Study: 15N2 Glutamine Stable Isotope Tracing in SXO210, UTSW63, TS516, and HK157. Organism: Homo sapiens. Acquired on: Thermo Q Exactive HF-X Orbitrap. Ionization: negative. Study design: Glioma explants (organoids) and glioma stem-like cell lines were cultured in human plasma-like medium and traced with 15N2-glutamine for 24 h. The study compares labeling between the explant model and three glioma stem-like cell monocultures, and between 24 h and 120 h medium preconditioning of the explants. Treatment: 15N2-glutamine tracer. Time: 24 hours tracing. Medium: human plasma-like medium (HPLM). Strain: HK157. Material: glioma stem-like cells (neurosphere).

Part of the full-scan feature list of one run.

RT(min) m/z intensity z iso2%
8.54 302.947 8.1e4 - -
8.54 118.969 6.7e4 - -
8.54 196.983 6.5e4 - -
8.54 344.005 6.1e4 - -
8.54 328.984 5.1e4 - -
8.54 180.952 4.7e4 - -
8.54 132.946 4.6e4 - -
8.54 280.957 4.6e4 - -
8.54 238.910 4.2e4 - -
8.54 362.906 4.0e4 - -
8.54 308.098 3.4e4 - -
8.54 368.919 3.3e4 - -
8.56 87.045 6.4e5 - -
8.56 154.947 4.4e5 - -
8.56 220.944 1.7e5 - -
8.56 313.052 1.6e5 - -
8.56 98.025 1.5e5 - -
8.56 246.981 1.3e5 - -
8.56 220.000 8.3e4 - -
8.56 132.923 7.5e4 - -
8.56 254.961 6.3e4 - -
8.56 356.898 6.0e4 - -
8.56 318.921 5.7e4 - -
8.56 237.049 4.1e4 - -
8.56 316.879 3.8e4 - -
8.56 80.012 3.6e4 - -
8.56 119.947 3.6e4 - -
8.56 96.960 3.4e4 - -
8.58 134.046 1.0e5 - -
8.58 92.928 8.2e4 - -
8.58 418.901 4.2e4 - -
8.58 311.000 3.7e4 - -
8.60 128.010 1.7e5 - -
8.60 231.062 9.0e4 - -
8.60 182.020 7.1e4 - -
8.60 129.032 4.9e4 - -
8.60 456.857 3.3e4 - -
8.62 179.056 5.7e5 - -
8.62 145.050 2.0e5 - -
8.62 235.953 1.2e5 - -
8.62 164.980 9.2e4 - -
8.62 144.066 8.9e4 - -
8.62 139.981 8.8e4 - -
8.62 217.083 5.8e4 - -
8.62 119.011 5.6e4 - -
8.62 78.946 4.1e4 - -
8.62 140.008 3.8e4 - -
8.62 470.049 3.7e4 - -
8.62 73.018 3.6e4 - -
8.64 261.072 7.0e5 1 -
8.64 303.012 3.2e5 - -
8.64 197.970 1.8e5 - -
8.64 295.966 1.6e5 - -
8.64 237.989 1.6e5 - -
8.64 258.038 1.1e5 - -
8.64 319.992 9.5e4 - -
8.64 243.996 8.5e4 - -
8.64 259.970 7.5e4 - -
8.64 262.070 7.5e4 - -
8.64 243.062 5.5e4 - -
8.64 199.967 5.1e4 - -
8.64 142.016 5.1e4 - -
8.64 492.031 5.1e4 - -
8.64 385.015 5.0e4 - -
8.64 384.986 4.5e4 - -
8.64 196.065 3.5e4 - -
8.66 222.015 6.5e5 - -
8.66 217.989 3.0e5 - -
8.66 341.973 2.1e5 - -
8.66 326.000 1.5e5 - -
8.66 281.031 1.4e5 - -
8.66 318.986 1.4e5 - -
8.66 275.125 1.3e5 - -
8.66 357.948 9.5e4 - -
8.66 161.993 9.2e4 - -
8.66 99.045 7.6e4 - -
8.66 362.951 6.3e4 - -
8.66 321.962 5.5e4 - -
8.66 408.003 5.0e4 - -
8.66 78.972 4.9e4 - -
8.66 119.037 4.8e4 - -
8.66 439.950 4.3e4 - -
8.66 317.929 4.1e4 - -
8.66 94.993 4.1e4 - -
8.66 346.976 3.7e4 - -
8.68 304.018 1.5e5 - -
8.68 320.075 1.0e5 - -
8.68 213.944 5.5e4 - -
8.68 400.989 5.1e4 - -
8.68 265.019 5.0e4 - -
8.68 300.049 4.5e4 - -
8.68 237.091 4.0e4 - -
8.70 115.999 3.4e5 - -
8.70 237.055 2.5e5 - -
8.70 194.905 2.3e5 - -
8.70 341.999 1.2e5 - -
8.70 205.052 9.0e4 - -
8.70 253.050 7.3e4 - -
8.70 423.977 6.0e4 - -
8.70 438.984 5.7e4 - -
8.70 93.034 4.2e4 - -
8.70 301.046 3.8e4 - -
8.72 175.037 7.1e5 - -
8.72 361.007 6.7e5 - -
8.72 282.033 3.7e5 - -
8.72 242.051 1.4e5 - -
8.72 154.062 1.0e5 - -
8.72 164.980 8.4e4 - -
8.72 259.037 7.6e4 - -
8.72 363.003 6.6e4 - -
8.72 139.975 4.6e4 - -
8.74 183.016 6.5e5 - -
8.74 221.012 2.5e5 - -
8.74 360.011 2.0e5 - -
8.74 315.030 8.5e4 - -
8.74 284.029 6.8e4 - -
8.74 478.042 6.3e4 - -
8.74 241.217 5.3e4 - -
8.74 97.029 4.7e4 - -
8.74 177.040 3.9e4 - -
8.74 300.005 3.9e4 - -
8.74 204.056 3.5e4 - -
8.76 87.009 7.1e5 - -
8.76 156.991 7.0e5 - -
8.76 164.010 3.8e5 - -
8.76 261.059 3.4e5 - -
8.76 366.109 2.8e5 - -
8.76 125.024 2.6e5 - -
8.76 359.119 1.9e5 - -
8.76 344.958 6.9e4 - -
8.76 158.989 6.3e4 - -
8.76 517.086 6.3e4 - -
8.76 96.977 5.4e4 - -
8.76 164.994 5.2e4 - -
8.76 159.030 5.0e4 - -
8.76 237.014 4.6e4 - -
8.76 236.105 3.6e4 - -
8.76 267.027 3.5e4 - -
8.78 271.051 1.2e5 - -
8.78 171.006 9.0e4 - -
8.78 207.044 8.5e4 - -
8.78 111.009 6.3e4 - -
8.78 277.033 6.2e4 - -
8.78 362.006 5.8e4 - -
8.78 265.083 5.2e4 - -
8.78 138.019 5.2e4 - -
8.78 223.028 4.9e4 - -
8.78 302.890 4.9e4 - -
8.78 201.038 4.8e4 - -
8.78 360.932 4.5e4 - -
8.78 397.044 4.1e4 - -
8.78 110.024 4.1e4 - -
8.80 134.047 1.2e5 - -
8.80 395.026 1.0e5 - -
8.80 337.023 9.9e4 - -
8.80 316.038 9.6e4 - -
8.80 71.014 9.1e4 - -
8.80 411.000 9.1e4 - -
8.80 278.929 6.9e4 - -
8.80 139.999 6.2e4 - -
8.80 355.034 5.8e4 - -
8.80 87.047 4.7e4 - -
8.80 348.038 4.6e4 - -
8.80 114.936 4.0e4 - -
8.82 278.025 1.8e5 - -
8.82 294.000 1.4e5 - -
8.82 315.031 9.4e4 - -
8.82 256.044 7.7e4 - -
8.82 126.031 7.2e4 - -
8.82 437.037 6.9e4 - -
8.82 72.009 6.7e4 - -
8.82 309.973 4.3e4 - -
8.82 120.035 4.2e4 - -
8.82 156.994 4.1e4 - -
8.84 131.048 5.5e5 - -
8.84 114.019 4.9e5 - -
8.84 196.022 3.3e5 - -
8.84 156.030 2.6e5 - -
8.84 174.994 1.8e5 - -
8.84 175.033 1.3e5 - -
8.84 371.070 1.1e5 - -
8.84 211.996 1.0e5 - -
8.84 197.020 7.4e4 - -
8.84 512.071 7.4e4 - -
8.84 412.074 6.4e4 - -
8.84 113.037 6.1e4 - -
8.84 78.761 4.2e4 - -
8.84 80.012 3.7e4 - -
8.84 631.090 3.7e4 - -
8.84 315.072 3.7e4 - -
8.84 78.762 3.4e4 - -
8.84 113.061 3.4e4 - -
8.86 115.003 2.9e5 - -
8.86 112.040 2.6e5 - -
8.86 175.080 1.8e5 - -
8.86 315.981 1.2e5 - -
8.86 115.016 9.2e4 - -
8.86 122.022 9.2e4 - -
8.86 248.973 8.4e4 - -
8.86 266.088 7.9e4 - -
8.86 283.091 6.5e4 - -
8.86 171.139 5.4e4 - -
8.86 239.059 3.4e4 - -
8.87 173.997 6.7e5 - -
8.87 89.037 1.8e5 - -
8.87 315.144 1.6e5 - -
8.87 131.035 1.5e5 - -
8.87 224.851 1.2e5 - -
8.87 130.053 1.0e5 - -
8.87 367.943 6.8e4 - -
8.87 88.042 6.3e4 - -
8.87 262.106 5.4e4 - -
8.87 275.989 4.7e4 - -
8.87 454.078 3.6e4 - -
8.87 411.990 3.5e4 - -
8.87 94.998 3.4e4 - -
8.89 261.109 3.4e5 1 -
8.89 174.044 3.2e5 - -
8.89 243.098 1.4e5 - -
8.89 351.969 1.3e5 - -
8.89 421.064 1.2e5 - -
8.89 443.046 9.8e4 - -
8.89 323.008 9.5e4 - -
8.89 343.972 6.0e4 - -
8.89 526.077 5.3e4 - -
8.89 514.015 5.0e4 - -
8.89 137.035 4.5e4 - -
8.89 137.024 4.1e4 - -
8.89 325.022 4.0e4 - -
8.89 502.984 3.9e4 - -
8.89 345.961 3.6e4 - -
8.91 243.042 6.4e5 1 5
8.91 259.016 2.5e5 - -
8.91 192.018 2.5e5 - -
8.91 247.984 2.4e5 - -
8.91 323.028 2.0e5 - -
8.91 329.987 1.6e5 - -
8.91 314.013 1.2e5 - -
8.91 120.981 9.1e4 - -
8.91 174.996 8.3e4 - -
8.91 309.988 4.9e4 - -
8.91 94.993 4.1e4 - -
8.91 126.002 4.0e4 - -
8.91 341.019 3.4e4 - -
8.91 96.960 3.4e4 - -
8.93 291.083 6.9e5 1 -
8.93 222.063 4.2e5 - -
8.93 445.053 3.1e5 - -
8.93 222.057 2.8e5 - -
8.93 168.993 2.4e5 - -
8.93 223.056 2.0e5 - -
8.93 447.047 1.3e5 - -
8.93 324.025 1.2e5 - -
8.93 288.006 9.9e4 - -
8.93 221.053 9.4e4 - -
8.93 134.028 8.5e4 - -
8.93 220.999 7.1e4 - -
8.93 112.051 7.1e4 - -
8.93 283.034 6.8e4 - -
8.93 325.034 6.7e4 - -
8.93 308.072 5.5e4 - -
8.93 614.137 5.5e4 - -
8.93 403.011 5.1e4 - -
8.93 327.950 4.9e4 - -
8.93 198.958 4.9e4 - -
8.93 267.027 4.5e4 - -
8.93 323.037 4.3e4 - -
8.93 299.008 4.2e4 - -
8.93 164.980 3.7e4 - -
8.93 448.044 3.6e4 - -
8.95 446.050 2.6e5 - -
8.95 155.004 9.1e4 - -
8.95 629.053 7.8e4 1 -
8.95 170.997 6.7e4 - -
8.95 221.121 5.9e4 - -
8.95 613.140 5.6e4 - -
8.95 325.045 5.3e4 - -
8.95 297.153 5.0e4 - -
8.95 237.091 4.8e4 - -
8.95 335.995 4.5e4 - -
8.95 124.007 4.3e4 - -
8.97 356.992 5.5e5 1 -
8.97 607.071 4.8e5 1 12
8.97 606.074 3.2e5 - -
8.97 203.067 2.1e5 - -
8.97 325.184 1.6e5 - -
8.97 303.031 1.2e5 2 -
8.97 311.168 1.1e5 - -
8.97 378.974 8.2e4 - -
8.97 392.950 7.0e4 - -
8.97 233.078 6.9e4 - -
8.97 628.056 5.7e4 - -
8.97 103.040 4.7e4 - -
8.97 196.028 3.9e4 - -
8.97 119.036 3.6e4 - -
8.99 374.978 2.1e5 - -
8.99 168.994 1.2e5 - -
8.99 390.953 1.1e5 - -
8.99 376.975 9.8e4 - -
8.99 302.533 8.8e4 - -
8.99 182.021 5.9e4 - -
8.99 195.042 3.8e4 - -
9.01 324.945 3.4e5 - -
9.01 246.968 2.6e5 - -
9.01 228.957 7.8e4 - -
9.01 139.007 7.0e4 - -
9.01 299.965 4.7e4 - -
9.03 369.982 2.9e5 1 -
9.03 385.957 1.4e5 - -
9.03 250.994 5.4e4 - -
9.03 332.974 5.1e4 - -
9.03 351.997 5.0e4 - -
9.03 411.948 3.9e4 - -
9.03 645.027 3.3e4 - -
9.05 348.998 7.1e4 - -
9.05 319.114 6.4e4 - -
9.05 335.902 5.1e4 - -
9.05 451.986 4.1e4 - -
9.05 425.949 3.8e4 - -
9.05 467.959 3.7e4 - -
9.07 347.003 1.5e5 - -
9.07 116.928 1.3e5 - -
9.07 193.035 6.1e4 - -
9.07 368.984 3.4e4 - -
9.09 210.931 3.7e5 - -
9.09 286.912 1.2e5 - -
9.09 209.934 8.3e4 - -
9.09 288.909 6.0e4 - -
9.09 219.062 5.5e4 - -
9.09 313.931 3.8e4 - -
9.09 292.946 3.4e4 - -
9.09 368.919 3.4e4 - -
9.11 130.957 4.4e4 - -
9.11 188.056 4.0e4 - -
9.11 440.883 3.5e4 - -
9.11 248.057 3.4e4 - -
9.11 347.039 3.3e4 - -
9.13 189.051 3.7e5 - -
9.13 141.020 7.7e4 - -
9.13 263.012 4.2e4 - -
9.13 145.062 3.9e4 - -
9.15 129.019 2.3e5 - -
9.15 251.003 1.1e5 - -
9.15 190.048 9.3e4 - -
9.15 384.959 8.7e4 - -
9.15 229.012 7.1e4 - -
9.15 328.980 6.8e4 - -
9.15 156.944 3.4e4 - -
9.17 116.928 1.2e5 - -
9.17 155.009 8.7e4 - -
9.17 258.943 6.4e4 - -
9.17 172.025 3.4e4 - -
9.17 250.007 3.4e4 - -
9.19 316.981 1.1e5 - -
9.19 439.002 7.4e4 - -
9.19 289.115 4.8e4 - -
9.19 384.989 4.4e4 - -
9.19 289.964 4.3e4 - -
9.19 542.987 4.3e4 - -
9.19 339.200 4.1e4 - -
9.19 361.999 4.0e4 - -
9.21 341.025 5.8e5 1 -
9.21 336.999 5.6e5 - -
9.21 291.083 3.7e5 1 -
9.21 356.999 2.1e5 - -
9.21 519.052 1.6e5 - -
9.21 333.971 1.5e5 - -
9.21 541.034 1.3e5 - -
9.21 414.977 1.2e5 - -
9.21 426.022 1.2e5 - -
9.21 362.996 1.2e5 - -
9.21 460.984 1.1e5 - -
9.21 318.989 9.4e4 - -
9.21 445.010 7.7e4 - -
9.21 557.008 7.5e4 - -
9.21 423.028 6.8e4 - -
9.21 440.973 4.4e4 - -
9.21 315.960 4.2e4 - -
9.21 209.012 4.1e4 - -
9.21 411.948 3.9e4 - -
9.21 560.140 3.8e4 - -
9.21 96.987 3.7e4 - -
9.21 165.058 3.4e4 - -
9.22 116.035 2.4e5 - -
9.22 378.981 1.3e5 - -
9.22 208.065 1.0e5 - -
9.22 272.883 1.0e5 - -
9.22 476.958 5.6e4 - -
9.22 285.019 4.3e4 - -
9.22 332.955 3.4e4 - -
9.24 200.954 7.8e4 - -
9.24 427.019 4.3e4 - -
9.24 394.955 4.2e4 - -
9.24 88.988 4.0e4 - -
9.26 303.003 8.9e4 - -
9.26 216.928 6.2e4 - -
9.26 234.913 5.5e4 - -
9.26 350.102 5.4e4 - -
9.26 252.924 4.8e4 - -
9.28 346.993 6.2e5 - -
